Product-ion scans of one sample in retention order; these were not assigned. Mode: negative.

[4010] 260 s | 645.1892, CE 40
1. 60.966;235
2. 168.099;227
3. 269.210;230
4. 300.976;999
5. 301.018;323
6. 320.873;248
7. 645.197;330

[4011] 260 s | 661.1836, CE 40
1. 96.092;355
2. 127.832;395
3. 158.170;333
4. 245.065;365
5. 257.825;334
6. 300.994;999
7. 311.113;330
8. 411.406;353
9. 488.042;358

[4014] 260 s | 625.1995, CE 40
1. 159.029;413
2. 300.992;999
3. 331.138;464
4. 562.075;501

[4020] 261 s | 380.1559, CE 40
1. 62.374;224
2. 78.781;174
3. 155.271;175
4. 205.095;211
5. 217.517;401
6. 217.543;999
7. 300.994;491

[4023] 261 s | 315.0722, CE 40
1. 54.987;65
2. 108.020;661
3. 109.029;269
4. 152.010;603
5. 153.019;352
6. 214.059;131
7. 214.083;999
8. 300.962;71
9. 300.998;264
10. 315.072;949

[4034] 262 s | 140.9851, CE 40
1. 62.407;999
2. 75.736;440
3. 75.891;471
4. 139.465;421

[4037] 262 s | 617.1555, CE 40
1. 55.924;714
2. 100.946;927
3. 121.115;797
4. 164.027;976
5. 301.000;999
6. 597.472;965

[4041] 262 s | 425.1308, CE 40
1. 94.904;807
2. 103.106;825
3. 161.084;853
4. 214.240;790
5. 279.903;892
6. 312.047;830
7. 425.133;999

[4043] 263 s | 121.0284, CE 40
1. 57.564;59
2. 62.361;85
3. 63.615;52
4. 79.749;53
5. 80.687;72
6. 88.951;51
7. 103.622;60
8. 104.405;59
9. 121.028;999

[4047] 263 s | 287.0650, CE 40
1. 73.012;305
2. 117.121;259
3. 155.163;258
4. 157.078;600
5. 158.992;267
6. 219.079;504
7. 220.803;236
8. 241.087;999

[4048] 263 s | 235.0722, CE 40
1. 148.040;603
2. 166.927;843
3. 232.225;606
4. 235.075;999

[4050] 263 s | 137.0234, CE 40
1. 62.375;999
2. 117.252;667

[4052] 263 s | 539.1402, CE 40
1. 127.916;185
2. 216.799;195
3. 216.970;999
4. 216.997;661
5. 228.270;169
6. 300.987;437
7. 498.862;178

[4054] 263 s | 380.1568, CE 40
1. 91.958;463
2. 142.987;535
3. 214.806;999
4. 214.820;674
5. 214.871;437
6. 300.980;629

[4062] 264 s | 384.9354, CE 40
1. 78.921;107
2. 112.986;479
3. 158.965;123
4. 180.974;114
5. 184.987;105
6. 216.047;999
7. 300.978;137
8. 301.009;168
9. 366.719;124

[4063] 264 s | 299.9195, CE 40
1. 109.124;592
2. 187.943;999
3. 216.027;741
4. 216.042;744
5. 231.935;943

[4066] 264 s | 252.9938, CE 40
1. 55.358;225
2. 64.183;266
3. 90.145;220
4. 95.092;235
5. 95.367;252
6. 102.708;269
7. 146.414;277
8. 154.437;236
9. 177.109;248
10. 221.147;999

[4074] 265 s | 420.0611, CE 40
1. 96.960;999
2. 321.154;374
3. 395.831;373
4. 420.067;836

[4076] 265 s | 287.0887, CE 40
1. 121.865;225
2. 157.078;656
3. 157.825;240
4. 159.811;277
5. 218.983;241
6. 219.081;699
7. 230.926;248
8. 241.086;999
9. 267.870;246

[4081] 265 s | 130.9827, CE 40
1. 55.021;864
2. 67.064;871
3. 68.680;913
4. 71.012;865
5. 71.383;999

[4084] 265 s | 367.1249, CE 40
1. 50.083;363
2. 65.979;312
3. 214.975;603
4. 221.531;396
5. 221.553;999
6. 221.580;300
7. 367.128;753

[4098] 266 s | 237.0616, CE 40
1. 68.980;571
2. 132.990;663
3. 151.040;999
4. 152.997;599
5. 227.989;476

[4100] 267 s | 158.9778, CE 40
1. 86.993;98
2. 102.988;340
3. 114.988;72
4. 130.983;999
5. 158.980;55

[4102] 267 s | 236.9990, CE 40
1. 54.005;479
2. 103.920;678
3. 104.995;593
4. 109.913;437
5. 119.941;406
6. 151.041;494
7. 152.997;999

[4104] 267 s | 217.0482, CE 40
1. 87.008;999
2. 96.960;741
3. 104.950;419
4. 118.966;596
5. 128.997;483
6. 146.962;643
7. 148.949;690
8. 217.052;600

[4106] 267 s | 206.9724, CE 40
1. 75.002;145
2. 118.992;604
3. 161.045;167
4. 162.982;999
5. 206.972;460

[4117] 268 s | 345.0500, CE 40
1. 75.908;208
2. 96.959;485
3. 209.938;181
4. 259.016;197
5. 300.998;999
6. 345.054;736

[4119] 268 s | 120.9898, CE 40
1. 52.576;999
2. 63.382;767
3. 93.396;776

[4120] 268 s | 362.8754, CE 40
1. 99.926;230
2. 158.979;287
3. 217.044;778
4. 217.071;999
5. 295.108;341
6. 300.988;570
7. 336.307;216

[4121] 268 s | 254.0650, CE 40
1. 76.985;291
2. 94.868;272
3. 206.044;319
4. 217.048;381
5. 254.069;999

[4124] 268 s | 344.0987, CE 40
1. 59.013;261
2. 73.928;139
3. 161.044;142
4. 164.035;327
5. 232.917;143
6. 300.112;235
7. 301.001;173
8. 304.142;160
9. 315.009;152
10. 344.099;999

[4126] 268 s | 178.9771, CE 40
1. 59.013;73
2. 71.013;55
3. 89.024;50
4. 90.997;390
5. 92.995;46
6. 122.958;58
7. 134.987;999
8. 150.953;157
9. 178.979;327

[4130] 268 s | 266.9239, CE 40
1. 142.946;107
2. 150.043;209
3. 151.027;418
4. 151.046;260
5. 177.061;102
6. 198.939;101
7. 214.910;999
8. 214.935;191

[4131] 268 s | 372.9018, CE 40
1. 55.930;124
2. 121.879;156
3. 146.962;172
4. 173.803;165
5. 174.956;265
6. 199.105;136
7. 249.064;214
8. 300.959;250
9. 300.996;999

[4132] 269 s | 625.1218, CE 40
1. 59.013;373
2. 300.989;999
3. 348.212;365
4. 390.378;414

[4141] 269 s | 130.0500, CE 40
1. 58.277;581
2. 58.349;680
3. 62.381;999
4. 64.548;653
5. 69.503;683
6. 92.979;769
7. 119.714;748

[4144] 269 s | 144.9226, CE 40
1. 112.273;935
2. 142.546;999

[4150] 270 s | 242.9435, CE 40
1. 87.008;55
2. 118.965;140
3. 146.960;678
4. 174.955;999
5. 215.937;125
6. 215.963;57

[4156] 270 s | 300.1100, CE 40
1. 115.969;295
2. 130.991;321
3. 187.944;537
4. 219.953;999
5. 219.979;759
6. 231.934;698
7. 232.129;331
8. 300.113;618

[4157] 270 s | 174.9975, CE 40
1. 118.965;294
2. 146.960;999

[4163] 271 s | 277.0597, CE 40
1. 72.075;191
2. 128.037;235
3. 219.748;999

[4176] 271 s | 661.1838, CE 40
1. 53.255;101
2. 62.394;176
3. 63.163;93
4. 83.815;101
5. 95.230;106
6. 215.611;160
7. 215.636;999
8. 236.924;115
9. 291.709;105
10. 300.989;299

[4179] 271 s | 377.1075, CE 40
1. 89.023;77
2. 215.223;999
3. 300.985;245
4. 309.123;94
5. 341.113;237

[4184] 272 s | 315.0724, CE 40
1. 108.020;539
2. 109.028;308
3. 136.015;63
4. 152.011;680
5. 153.018;351
6. 241.007;64
7. 300.996;88
8. 315.073;999

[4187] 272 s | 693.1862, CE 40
1. 155.937;114
2. 215.920;999
3. 215.945;215
4. 300.966;118
5. 301.002;357
6. 318.896;155
7. 368.819;122

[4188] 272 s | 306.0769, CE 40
1. 144.046;999
2. 191.078;292
3. 221.973;318
4. 269.060;319
5. 272.092;403
6. 300.993;966
7. 306.081;435

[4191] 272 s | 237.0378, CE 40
1. 84.934;493
2. 106.140;458
3. 132.991;769
4. 151.040;999
5. 152.997;776
6. 173.005;556
7. 192.943;595
8. 193.014;522
9. 195.794;497
10. 237.042;624

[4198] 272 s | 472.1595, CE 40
1. 76.027;453
2. 112.879;444
3. 300.985;999
4. 472.161;812

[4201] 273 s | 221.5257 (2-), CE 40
1. 62.382;192
2. 92.995;150
3. 108.988;141
4. 153.017;534
5. 174.920;363
6. 176.934;145
7. 192.928;696
8. 202.915;190
9. 216.598;999
10. 300.997;213

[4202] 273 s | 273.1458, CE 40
1. 70.819;399
2. 92.995;485
3. 114.552;418
4. 157.015;411
5. 170.988;508
6. 216.596;606
7. 221.540;770
8. 221.562;999

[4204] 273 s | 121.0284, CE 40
1. 58.431;53
2. 62.373;56
3. 76.418;58
4. 107.604;52
5. 121.028;999

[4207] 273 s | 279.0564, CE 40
1. 59.013;110
2. 211.074;157
3. 216.057;999

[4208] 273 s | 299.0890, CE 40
1. 61.998;471
2. 94.924;610
3. 96.960;570
4. 112.142;537
5. 114.056;536
6. 219.961;669
7. 252.898;586
8. 299.090;999

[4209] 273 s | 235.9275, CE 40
1. 72.093;431
2. 104.995;606
3. 132.991;599
4. 151.040;835
5. 152.997;999
6. 159.007;494
7. 162.928;512
8. 173.004;529

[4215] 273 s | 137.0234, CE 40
1. 62.378;999
2. 74.016;524
3. 86.510;626

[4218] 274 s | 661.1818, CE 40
1. 62.973;103
2. 69.948;94
3. 75.106;101
4. 214.811;308
5. 214.837;999
6. 217.928;98
7. 301.004;324

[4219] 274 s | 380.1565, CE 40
1. 57.051;89
2. 59.013;81
3. 122.090;84
4. 146.081;459
5. 301.001;170
6. 380.156;999

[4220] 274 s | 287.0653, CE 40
1. 86.052;110
2. 92.884;109
3. 116.995;124
4. 157.076;640
5. 217.189;999
6. 218.984;127
7. 219.078;523
8. 241.083;863
9. 275.132;98
10. 287.067;204

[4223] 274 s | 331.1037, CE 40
1. 89.024;295
2. 125.024;490
3. 137.024;259
4. 149.996;239
5. 152.029;195
6. 153.018;999
7. 168.007;460
8. 168.045;517
9. 277.336;219
10. 300.999;570

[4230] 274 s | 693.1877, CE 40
1. 52.050;127
2. 135.161;132
3. 173.983;128
4. 178.945;129
5. 216.024;290
6. 216.050;999
7. 220.902;140
8. 300.978;249
9. 301.015;176
10. 400.134;138

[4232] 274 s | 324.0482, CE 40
1. 78.022;228
2. 81.879;228
3. 116.035;361
4. 117.010;228
5. 145.047;244
6. 150.043;999
7. 266.094;934
8. 288.006;227
9. 301.004;723
10. 324.050;522

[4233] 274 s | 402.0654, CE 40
1. 150.043;106
2. 175.030;89
3. 216.001;999
4. 266.093;146
5. 297.205;107
6. 300.982;195
7. 334.082;134
8. 384.190;99

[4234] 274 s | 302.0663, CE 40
1. 123.009;826
2. 124.012;999
3. 138.032;569
4. 242.080;814
5. 266.093;765

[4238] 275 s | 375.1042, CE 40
1. 102.957;571
2. 111.020;762
3. 301.013;469
4. 375.109;999

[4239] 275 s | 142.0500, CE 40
1. 55.724;520
2. 62.365;999
3. 72.726;567
4. 74.461;589
5. 82.485;505
6. 82.760;664
7. 94.626;540

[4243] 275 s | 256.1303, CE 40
1. 107.071;112
2. 111.981;109
3. 144.067;104
4. 217.827;529
5. 219.847;257
6. 256.130;999

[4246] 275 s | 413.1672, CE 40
1. 96.960;446
2. 98.955;999
3. 300.976;421
4. 301.014;340
5. 413.172;616

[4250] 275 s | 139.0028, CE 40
1. 52.079;361
2. 62.476;999
3. 68.557;454
4. 99.705;377
5. 125.828;412
6. 134.268;377

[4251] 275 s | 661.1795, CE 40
1. 81.073;554
2. 99.969;502
3. 122.853;487
4. 139.823;547
5. 174.145;563
6. 300.999;999
7. 505.434;576

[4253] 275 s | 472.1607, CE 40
1. 51.606;88
2. 53.750;87
3. 55.094;75
4. 62.412;173
5. 110.268;97
6. 214.561;287
7. 214.587;999
8. 246.252;86
9. 300.979;280
10. 472.154;444

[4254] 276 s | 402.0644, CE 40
1. 90.958;287
2. 146.937;287
3. 150.043;617
4. 219.746;765
5. 219.772;872
6. 266.092;999
7. 300.982;441
8. 334.081;674

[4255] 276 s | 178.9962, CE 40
1. 59.013;89
2. 71.013;61
3. 89.024;51
4. 90.997;415
5. 92.995;94
6. 110.976;45
7. 122.959;59
8. 134.987;999
9. 150.953;216
10. 178.997;160

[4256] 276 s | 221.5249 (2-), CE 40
1. 62.397;102
2. 92.995;119
3. 103.920;165
4. 153.016;593
5. 154.993;105
6. 174.920;189
7. 192.928;407
8. 215.506;999
9. 300.979;206
10. 301.014;142

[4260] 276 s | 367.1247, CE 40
1. 59.013;219
2. 113.024;172
3. 249.064;313
4. 300.980;207
5. 367.126;999

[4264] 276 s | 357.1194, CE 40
1. 94.884;378
2. 119.034;426
3. 161.139;434
4. 161.914;427
5. 195.069;610
6. 300.973;999
7. 357.123;561

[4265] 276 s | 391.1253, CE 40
1. 57.060;113
2. 89.024;260
3. 300.981;999
4. 377.858;139

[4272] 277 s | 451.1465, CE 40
1. 53.128;89
2. 54.133;102
3. 62.381;166
4. 62.384;136
5. 74.431;99
6. 75.490;101
7. 195.394;114
8. 216.626;999
9. 261.093;108
10. 300.981;190

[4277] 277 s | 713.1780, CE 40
1. 71.096;219
2. 92.058;202
3. 300.996;999
4. 318.111;198
5. 398.120;221
6. 466.172;203
7. 509.264;191
8. 546.589;210

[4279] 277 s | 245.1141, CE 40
1. 116.072;793
2. 154.979;493
3. 171.009;557
4. 198.995;669
5. 217.261;558
6. 245.116;999

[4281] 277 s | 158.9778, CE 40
1. 68.994;51
2. 86.993;87
3. 92.995;50
4. 102.988;350
5. 114.988;64
6. 130.983;999
7. 158.980;65

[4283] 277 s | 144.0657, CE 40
1. 52.383;999
2. 74.142;899
3. 85.168;899

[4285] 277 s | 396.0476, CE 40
1. 72.094;256
2. 77.021;307
3. 89.031;258
4. 150.044;822
5. 233.996;535
6. 234.195;277
7. 266.093;380
8. 300.982;999
9. 379.918;268
10. 393.904;284

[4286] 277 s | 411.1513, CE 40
1. 79.957;51
2. 95.952;48
3. 96.959;999
4. 138.972;46
5. 213.942;265
6. 241.003;176
7. 300.999;65

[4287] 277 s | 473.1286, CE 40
1. 177.021;79
2. 191.819;73
3. 214.140;999
4. 266.794;68
5. 300.971;102
6. 301.010;151

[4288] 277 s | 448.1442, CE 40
1. 58.944;152
2. 122.025;143
3. 122.831;146
4. 179.945;140
5. 218.016;999
6. 248.047;142
7. 278.734;141
8. 287.298;138
9. 300.980;199

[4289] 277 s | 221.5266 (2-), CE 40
1. 62.405;100
2. 92.918;93
3. 92.995;132
4. 103.920;153
5. 153.016;535
6. 174.919;181
7. 192.931;361
8. 202.915;123
9. 214.898;999
10. 300.994;307

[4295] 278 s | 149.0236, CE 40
1. 62.406;812
2. 62.409;999
3. 116.460;687

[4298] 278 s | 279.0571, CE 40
1. 59.013;608
2. 71.013;263
3. 79.080;311
4. 89.024;568
5. 119.034;383
6. 167.084;304
7. 194.936;309
8. 211.074;999

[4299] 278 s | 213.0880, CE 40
1. 87.008;472
2. 98.024;266
3. 114.056;534
4. 127.052;255
5. 144.992;655
6. 158.924;257
7. 169.099;338
8. 180.801;227
9. 193.013;263
10. 213.090;999

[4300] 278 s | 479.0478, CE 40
1. 74.991;448
2. 75.013;503
3. 96.959;565
4. 119.896;443
5. 172.091;514
6. 300.987;999
7. 410.998;547
8. 411.061;996

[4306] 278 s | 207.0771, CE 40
1. 75.002;130
2. 92.996;81
3. 118.992;620
4. 135.033;92
5. 161.045;185
6. 162.055;107
7. 162.982;999
8. 178.053;108
9. 190.050;130
10. 207.077;723

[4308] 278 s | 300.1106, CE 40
1. 92.050;266
2. 99.914;106
3. 136.040;237
4. 148.041;198
5. 187.942;157
6. 214.929;445
7. 214.955;999
8. 231.931;160
9. 284.174;133
10. 300.114;316

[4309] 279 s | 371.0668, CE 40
1. 56.953;91
2. 111.096;98
3. 112.985;135
4. 135.030;679
5. 216.177;999
6. 290.984;109
7. 298.732;103
8. 300.978;226
9. 301.011;123

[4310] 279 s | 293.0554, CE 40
1. 89.024;999
2. 158.925;642
3. 191.138;505
4. 231.874;549

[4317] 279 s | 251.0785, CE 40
1. 54.956;53
2. 88.931;75
3. 135.030;999
4. 161.047;155
5. 215.820;605
6. 220.812;62
7. 228.084;64
8. 251.079;616

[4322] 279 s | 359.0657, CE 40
1. 89.024;233
2. 96.960;695
3. 128.939;212
4. 146.052;223
5. 220.912;198
6. 259.017;642
7. 300.972;370
8. 301.012;370
9. 359.063;999

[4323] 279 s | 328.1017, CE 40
1. 134.048;999
2. 196.147;519
3. 301.000;640

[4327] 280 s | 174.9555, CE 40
1. 118.965;325
2. 146.960;999
3. 174.955;164

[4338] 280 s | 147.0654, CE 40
1. 58.924;689
2. 78.058;783
3. 91.969;719
4. 118.966;999

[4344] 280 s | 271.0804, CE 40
1. 167.033;150
2. 192.234;83
3. 203.006;77
4. 206.990;76
5. 214.774;999
6. 224.967;92
7. 241.054;74
8. 247.946;72
9. 256.921;78
10. 271.084;132

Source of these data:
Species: Triticum aestivum
Mass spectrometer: Thermo Q Exactive HF-X Orbitrap
Sample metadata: method: negative polarity, C18; material: grain; extract: 80% methanol; strain: Zhoumai 22; chromatography: Reversed phase; Thermo Hypersil GOLD C18 (100 x 2.1mm, 1.9um); cultivar: ZM22
Project: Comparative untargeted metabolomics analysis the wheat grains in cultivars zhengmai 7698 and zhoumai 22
